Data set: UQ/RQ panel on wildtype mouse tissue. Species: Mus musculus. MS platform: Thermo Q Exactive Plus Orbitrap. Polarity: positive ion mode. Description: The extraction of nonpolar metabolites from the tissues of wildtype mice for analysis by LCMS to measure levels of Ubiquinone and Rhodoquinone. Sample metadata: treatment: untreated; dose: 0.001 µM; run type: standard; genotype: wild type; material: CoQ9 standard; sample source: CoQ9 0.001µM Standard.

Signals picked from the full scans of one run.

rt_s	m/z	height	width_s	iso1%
250	612.5	4.6e4	8	47
250	730.6	4.3e4	4	56
250	625.4	4.2e4	29	58
250	656.5	3.8e4	7	-
250	766.5	3.3e4	25	-
250	616.5	3.2e4	20	-
250	687.5	3.1e4	14	-
250	832.6	2.6e4	30	-
250	897.7	2.3e4	9	70
250	607.0	2.2e4	12	-
250	852.6	2.1e4	4	-
250	841.7	2.0e4	4	-
250	694.5	1.8e4	2	29
250	743.5	1.7e4	3	-
250	607.5	1.3e4	10	-
250	622.4	1.2e4	25	-
251	642.5	6.3e4	15	-
251	688.5	5.1e4	14	55
251	635.5	4.4e4	18	38
251	658.5	4.4e4	23	58
251	780.6	4.1e4	16	-
251	751.6	3.8e4	13	-
251	673.5	3.6e4	14	-
251	869.7	3.3e4	9	50
251	774.6	3.2e4	7	-
251	723.0	3.1e4	12	-
251	694.0	3.0e4	10	-
251	752.1	2.8e4	11	32
251	781.1	2.6e4	12	-
251	878.5	2.5e4	10	-
251	810.1	2.3e4	13	-
251	885.7	2.2e4	5	-
251	714.5	2.1e4	13	-
251	608.5	2.1e4	4	-
251	652.5	1.9e4	6	61
251	907.5	1.7e4	9	-
251	696.5	1.7e4	12	-
251	710.5	1.5e4	6	-
251	624.5	1.5e4	9	-
251	918.7	1.5e4	5	-
251	938.7	1.5e4	6	-
251	679.0	1.5e4	11	-
251	738.5	1.4e4	9	51
251	825.6	1.3e4	10	-
251	795.1	1.2e4	12	-
251	650.0	1.2e4	8	-
251	670.4	9.7e3	7	-
251	744.6	4.1e4	10	50
251	700.6	4.0e4	10	65
251	631.5	2.9e4	14	-
251	636.0	2.6e4	11	-
251	670.5	2.4e4	11	-
251	654.5	2.1e4	10	-
251	737.0	1.7e4	8	-
251	798.6	1.7e4	8	-
251	839.1	1.5e4	12	-
251	874.6	1.4e4	25	70
251	721.5	1.4e4	12	-
252	857.5	4.3e4	9	28
252	606.5	3.7e4	9	-
252	765.6	3.2e4	11	-
252	698.5	2.5e4	12	-
252	712.5	1.4e4	6	-
252	635.0	1.0e4	14	-
253	656.5	3.9e4	2	67
253	884.6	3.0e4	5	-
253	620.0	2.9e4	12	27
253	617.5	2.5e4	14	-
253	726.6	1.8e4	14	-
253	844.6	1.5e4	14	-
253	619.5	5.3e4	10	-
253	742.6	2.9e4	13	-
253	640.5	2.7e4	10	-
253	843.6	1.7e4	10	-
253	868.1	1.2e4	12	-
254	604.0	7.0e4	6	-
254	856.5	6.4e4	9	-
254	649.0	4.3e4	11	-
254	765.1	4.2e4	11	32
254	732.6	3.7e4	22	65
254	649.5	3.5e4	10	42
254	880.6	3.3e4	12	-
254	730.6	3.0e4	10	-
254	630.5	2.9e4	13	-
254	728.6	2.7e4	6	-
254	643.5	2.6e4	7	-
254	955.5	2.2e4	2	71
254	939.5	2.0e4	6	-
254	668.5	1.7e4	18	-
254	860.6	1.6e4	14	-
254	924.7	1.3e4	10	-
254	888.7	1.3e4	12	-
254	853.2	9.9e3	2	-
255	607.4	6.5e4	2	23
255	735.5	6.4e4	13	-
255	764.6	5.8e4	13	-
255	793.6	5.6e4	12	61
255	736.5	5.2e4	12	-
255	678.0	4.8e4	10	-
255	822.6	4.6e4	12	64
255	879.3	4.1e4	10	-
255	693.5	3.7e4	12	-
255	794.1	3.6e4	12	-
255	823.1	3.5e4	10	27
255	718.6	3.3e4	2	-
255	772.6	3.0e4	43	-
255	711.5	2.2e4	2	-
255	729.6	2.2e4	20	-
255	837.6	2.2e4	26	-
255	669.5	2.0e4	7	-
255	904.7	1.9e4	12	-
255	741.6	1.8e4	12	-
255	820.6	1.7e4	10	-
255	738.6	1.7e4	12	36
255	818.6	1.4e4	10	-
255	972.7	1.4e4	31	-
255	930.7	1.3e4	15	-
255	763.6	1.1e4	6	-
255	736.0	5.2e4	12	-
255	613.6	3.6e4	7	-
255	700.5	3.4e4	4	-
255	840.7	2.9e4	14	71
255	645.5	2.5e4	15	-
255	695.5	2.4e4	3	-
255	743.6	2.0e4	10	-
255	654.5	1.7e4	6	-
255	817.6	1.5e4	23	-
255	747.6	1.4e4	9	-
255	825.6	1.4e4	8	-
255	725.6	1.1e4	8	-
256	657.5	3.8e4	9	-
256	652.5	3.2e4	4	43
256	611.4	1.7e4	17	-
256	642.4	1.6e4	23	-
256	747.5	1.5e4	23	-
256	641.5	1.3e4	20	-
256	656.5	4.7e4	4	-
256	881.3	3.6e4	8	41
256	610.6	3.4e4	11	40
256	621.4	3.4e4	36	57
256	851.6	3.3e4	10	-
256	684.6	2.9e4	18	-
256	728.6	2.8e4	2	-
256	796.7	2.6e4	8	-
256	638.5	2.3e4	9	56
256	710.6	2.1e4	10	56
256	880.3	1.9e4	10	-
256	928.7	1.9e4	33	-
256	829.6	1.9e4	23	-
256	983.6	1.8e4	6	54
256	623.5	1.3e4	12	-
256	888.7	1.1e4	8	-
256	618.6	1.1e4	6	-
256	878.7	1.0e4	9	-
256	992.7	1.0e4	7	-
257	615.5	2.9e4	18	-
257	770.6	2.0e4	31	-
257	852.1	2.0e4	9	-
257	624.5	1.7e4	6	-
257	753.6	1.1e4	9	-
257	610.2	9.2e3	7	-
258	604.0	7.1e4	5	20
258	694.6	2.5e4	7	59
258	803.6	2.0e4	15	-
258	819.6	2.0e4	13	-
258	668.6	1.7e4	12	54
258	984.6	1.5e4	4	-
258	768.6	1.3e4	5	-
258	672.2	1.1e4	3	-
258	621.5	1.0e4	10	-
258	663.0	2.8e4	3	-
258	643.5	2.7e4	3	-
258	601.5	2.5e4	15	-
258	826.6	2.5e4	18	-
258	827.6	2.2e4	24	-
258	624.5	2.2e4	7	-
258	645.5	1.7e4	6	40
258	738.6	1.7e4	3	-
258	739.6	1.4e4	3	-
258	974.7	9.2e3	17	-
259	750.1	3.1e4	9	-
259	798.6	1.8e4	7	-
259	618.5	3.1e4	4	-
259	715.6	2.5e4	19	-
259	754.6	1.4e4	17	-
259	650.5	1.3e4	4	-
260	686.4	2.6e4	15	-
260	757.6	2.4e4	12	-
260	756.6	2.3e4	18	-
260	854.6	2.0e4	22	-
260	622.6	2.0e4	18	-
260	850.7	1.3e4	13	-
260	651.5	1.2e4	7	-
260	693.0	1.2e4	15	-
260	989.7	1.1e4	9	-
260	618.6	9.9e3	11	-
261	695.4	4.4e4	4	-
261	712.5	4.3e4	2	43
261	740.5	4.2e4	2	-
261	613.6	3.5e4	7	-
